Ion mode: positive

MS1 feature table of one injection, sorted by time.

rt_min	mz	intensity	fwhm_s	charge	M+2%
0.71	885.791	2.9e1	3	-	-
0.71	133.004	2.7e1	4	-	-
0.71	284.052	2.3e1	4	-	-
0.71	985.809	2.2e1	3	-	-
0.71	844.816	1.8e1	2	-	-
0.71	125.043	1.1e1	4	-	-
0.72	557.860	6.4e1	4	-	-
0.72	100.029	5.8e1	4	-	-
0.72	785.824	5.7e1	3	1	-
0.72	645.855	5.4e1	3	-	-
0.72	871.826	5.2e1	2	-	-
0.72	481.859	4.7e1	4	-	-
0.72	899.801	4.5e1	3	-	-
0.72	301.908	4.4e1	4	-	-
0.72	675.822	4.3e1	3	-	-
0.72	171.074	4.1e1	4	-	-
0.72	726.873	3.7e1	4	-	-
0.72	682.843	3.3e1	3	-	-
0.72	149.959	3.3e1	4	-	-
0.72	898.800	3.2e1	3	-	-
0.72	867.843	2.4e1	3	-	-
0.72	116.991	2.3e1	3	-	-
0.72	356.950	2.0e1	4	-	-
0.72	771.815	1.8e1	2	-	-
0.72	874.817	1.7e1	2	-	-
0.72	999.789	1.3e1	3	-	-
0.72	1070.797	1.1e1	3	-	-
0.73	674.830	6.2e1	4	-	-
0.73	450.915	5.9e1	4	-	-
0.73	584.901	5.8e1	3	-	-
0.73	497.910	5.0e1	3	-	-
0.73	583.896	4.9e1	3	-	-
0.73	727.867	4.2e1	3	-	-
0.73	482.861	4.1e1	4	-	-
0.73	152.046	3.9e1	4	-	-
0.73	105.009	3.7e1	4	-	-
0.73	868.841	3.5e1	3	-	-
0.73	153.041	2.8e1	3	-	-
0.73	902.794	2.5e1	4	-	-
0.73	697.869	2.4e1	4	-	-
0.73	1004.755	1.3e1	4	-	-
0.74	285.902	4.1e1	3	-	-
0.74	263.946	4.1e1	3	-	-
0.74	172.070	3.1e1	4	-	-
0.79	540.691	5.8e1	2	-	-
0.79	960.497	5.7e1	2	-	-
0.80	460.779	5.7e1	5	-	-
0.80	802.574	5.5e1	3	-	-
0.81	1158.393	5.6e1	3	-	-
0.85	133.065	5.9e1	10	-	-
0.85	120.070	5.5e1	3	-	-
0.85	149.072	6.3e1	5	-	-
0.87	294.856	3.3e1	4	-	-
0.87	169.065	3.1e1	2	-	-
0.87	388.912	3.1e1	3	-	-
0.89	513.127	4.3e1	4	-	-
0.90	427.102	4.7e1	3	-	-
0.91	184.081	5.1e1	2	-	-
0.91	432.178	4.9e1	4	-	-
0.92	322.095	5.7e1	2	-	-
0.92	187.114	4.9e1	2	-	-
0.92	835.259	4.7e1	3	-	-
0.92	157.020	3.5e1	3	-	-
0.92	115.043	3.1e1	5	-	-
0.93	1049.334	5.5e1	2	-	-
0.94	738.158	5.7e1	4	1	-
0.94	229.161	5.1e1	3	-	-
0.94	448.174	3.9e1	4	-	-
0.94	175.117	2.8e1	4	-	-
0.94	143.042	2.0e1	3	-	-
0.95	133.062	3.7e1	5	-	-
0.95	143.038	2.1e1	6	-	-
0.96	843.160	6.0e1	3	-	-
0.96	169.018	5.4e1	3	-	-
0.96	861.116	4.7e1	6	-	-
0.96	304.157	3.6e1	7	-	-
0.96	241.158	3.6e1	3	-	-
0.96	569.127	3.2e1	2	-	-
0.96	1185.264	3.1e1	4	-	-
0.96	280.954	6.4e1	3	-	-
0.96	743.056	4.2e1	3	-	-
0.96	499.124	3.0e1	4	-	-
0.96	518.027	2.1e1	5	-	-
0.97	524.199	6.2e1	4	-	-
0.98	102.059	2.8e1	5	-	-
0.98	995.061	2.7e1	4	-	-
0.98	184.079	2.5e1	4	-	-
0.98	175.124	2.3e1	3	-	-
0.99	264.028	5.2e1	6	-	-
0.99	182.085	3.1e1	2	-	-
0.99	553.069	2.3e1	7	-	-
0.99	1033.012	2.2e1	5	-	-
0.99	203.057	2.1e1	5	-	-
1.00	1141.178	1.6e1	5	-	-
1.01	843.145	5.1e1	4	-	-
1.01	509.045	2.6e1	5	-	-
1.02	242.999	5.2e1	6	-	-
1.02	798.170	1.4e1	3	-	-
1.02	739.177	1.2e1	3	-	-
1.03	674.921	1.1e1	4	-	-
